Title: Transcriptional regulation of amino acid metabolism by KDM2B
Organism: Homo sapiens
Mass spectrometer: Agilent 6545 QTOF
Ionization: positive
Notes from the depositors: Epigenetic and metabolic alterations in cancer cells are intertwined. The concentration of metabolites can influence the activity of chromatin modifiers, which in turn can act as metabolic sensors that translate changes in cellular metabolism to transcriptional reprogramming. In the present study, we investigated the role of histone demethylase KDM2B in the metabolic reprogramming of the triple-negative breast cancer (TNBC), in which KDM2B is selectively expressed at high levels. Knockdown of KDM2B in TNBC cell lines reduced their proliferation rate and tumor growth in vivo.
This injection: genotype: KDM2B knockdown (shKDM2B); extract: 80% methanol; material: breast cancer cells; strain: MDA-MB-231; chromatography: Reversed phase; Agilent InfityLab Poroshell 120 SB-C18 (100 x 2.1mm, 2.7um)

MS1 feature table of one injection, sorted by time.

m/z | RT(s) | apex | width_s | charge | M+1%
267.1000 | 111 | 4.3e5 | 4 | - | -
304.1128 | 111 | 3.9e5 | 4 | 1 | 18
291.0817 | 111 | 3.1e5 | 6 | - | -
229.1537 | 111 | 1.2e6 | 5 | 1 | 11
492.1247 | 111 | 1.1e6 | 6 | 1 | 21
248.1483 | 111 | 6.5e5 | 4 | - | -
115.0754 | 113 | 2.0e5 | 21 | - | -
590.4767 | 114 | 6.8e5 | 5 | 1 | 42
134.0597 | 114 | 6.5e5 | 4 | - | -
120.9807 | 114 | 3.8e5 | 21 | - | -
436.1483 | 114 | 3.5e5 | 4 | 1 | 16
187.0073 | 114 | 2.7e5 | 12 | - | -
195.0808 | 114 | 2.0e5 | 3 | - | -
87.0808 | 114 | 1.9e5 | 6 | - | -
113.0596 | 114 | 1.8e5 | 15 | - | -
161.9690 | 114 | 1.7e5 | 5 | - | -
589.4784 | 114 | 1.6e5 | 5 | - | -
154.0859 | 114 | 6.0e5 | 4 | - | -
278.5719 | 114 | 3.4e5 | 5 | - | -
209.0959 | 114 | 2.4e5 | 4 | - | -
339.3359 | 114 | 1.7e5 | 5 | - | -
186.0578 | 115 | 5.4e5 | 4 | - | -
328.1055 | 116 | 9.9e5 | 7 | 1 | 13
104.1071 | 116 | 6.3e5 | 44 | - | -
310.0949 | 116 | 6.2e5 | 7 | 1 | 15
158.1535 | 116 | 4.1e5 | 9 | - | -
107.0703 | 116 | 3.3e5 | 6 | - | -
202.1797 | 116 | 2.6e5 | 5 | - | -
124.0967 | 116 | 5.3e5 | 3 | - | -
314.0834 | 117 | 1.0e6 | 6 | - | -
96.0422 | 117 | 6.5e5 | 5 | - | -
188.1276 | 117 | 2.5e5 | 7 | - | -
205.0026 | 117 | 1.9e5 | 7 | - | -
440.0953 | 118 | 2.6e5 | 8 | - | -
689.9546 | 118 | 1.6e5 | 6 | 1 | 34
215.1386 | 118 | 1.5e5 | 12 | - | -
359.0159 | 118 | 8.7e5 | 5 | 1 | 12
797.2428 | 118 | 8.5e5 | 4 | 1 | 35
404.0137 | 118 | 5.9e5 | 5 | - | -
410.1163 | 118 | 5.7e5 | 4 | 1 | 16
274.9713 | 118 | 5.6e5 | 6 | - | -
303.0557 | 118 | 5.3e5 | 6 | - | -
232.0122 | 118 | 3.5e5 | 7 | - | -
358.0082 | 118 | 3.4e5 | 4 | - | -
129.1023 | 118 | 3.1e5 | 7 | - | -
442.0531 | 118 | 2.9e5 | 4 | 1 | 25
539.1595 | 118 | 2.5e5 | 3 | - | -
390.0341 | 118 | 2.2e5 | 5 | - | -
313.0106 | 118 | 2.2e5 | 4 | - | -
246.0275 | 118 | 2.2e5 | 6 | - | -
348.9872 | 118 | 2.1e5 | 6 | - | -
478.0302 | 118 | 1.9e5 | 4 | - | -
813.2172 | 118 | 1.8e5 | 3 | - | -
284.0233 | 118 | 1.7e5 | 6 | - | -
360.1392 | 118 | 1.7e5 | 5 | - | -
229.9737 | 119 | 1.3e6 | 7 | - | -
260.9919 | 119 | 1.2e6 | 7 | - | -
343.0443 | 119 | 4.0e5 | 5 | - | -
262.0004 | 119 | 3.4e5 | 7 | - | -
523.9973 | 119 | 2.5e5 | 19 | - | -
487.0517 | 119 | 2.3e5 | 3 | 1 | 39
331.3021 | 119 | 2.2e5 | 94 | - | -
247.9846 | 119 | 1.8e5 | 6 | - | -
270.0446 | 119 | 1.8e5 | 6 | - | -
198.2086 | 120 | 8.1e5 | 49 | - | -
139.0498 | 120 | 7.1e5 | 5 | - | -
144.0651 | 120 | 4.3e5 | 12 | - | -
184.0575 | 120 | 7.7e5 | 3 | - | -
246.9766 | 120 | 1.6e5 | 7 | - | -
204.1339 | 121 | 5.5e5 | 4 | 1 | 10
209.1383 | 121 | 4.6e5 | 4 | 2 | 17
172.1518 | 121 | 3.7e5 | 7 | - | -
208.0632 | 121 | 3.2e5 | 4 | - | -
446.0836 | 121 | 2.4e5 | 9 | - | -
417.2698 | 121 | 1.6e5 | 6 | - | -
157.1220 | 121 | 1.5e5 | 23 | - | -
425.1041 | 122 | 4.8e5 | 10 | - | -
181.0525 | 122 | 2.0e5 | 3 | - | -
87.0444 | 122 | 1.9e5 | 9 | - | -
124.0390 | 122 | 1.8e5 | 15 | - | -
207.1334 | 122 | 1.6e5 | 4 | - | -
380.1110 | 124 | 2.9e5 | 6 | - | -
178.0858 | 124 | 2.1e5 | 8 | - | -
635.1401 | 125 | 1.3e6 | 6 | 1 | 29
666.0685 | 125 | 4.7e5 | 6 | - | -
379.1341 | 125 | 3.1e5 | 3 | - | -
322.1057 | 125 | 2.1e5 | 3 | - | -
288.9870 | 125 | 1.9e5 | 6 | - | -
651.1053 | 125 | 1.7e5 | 5 | - | -
297.1080 | 125 | 1.6e5 | 5 | - | -
153.0403 | 125 | 1.1e6 | 5 | - | -
148.0600 | 125 | 1.1e6 | 6 | - | -
228.0261 | 125 | 1.0e6 | 5 | 1 | 8
334.0414 | 125 | 8.5e5 | 6 | 2 | 30
429.1164 | 125 | 7.2e5 | 4 | 2 | 43
326.0557 | 125 | 5.5e5 | 6 | 2 | 22
667.0773 | 125 | 4.9e5 | 6 | 1 | 24
184.0729 | 125 | 4.6e5 | 8 | - | -
309.0937 | 125 | 3.8e5 | 6 | - | -
639.6145 | 125 | 3.7e5 | 4 | 2 | 57
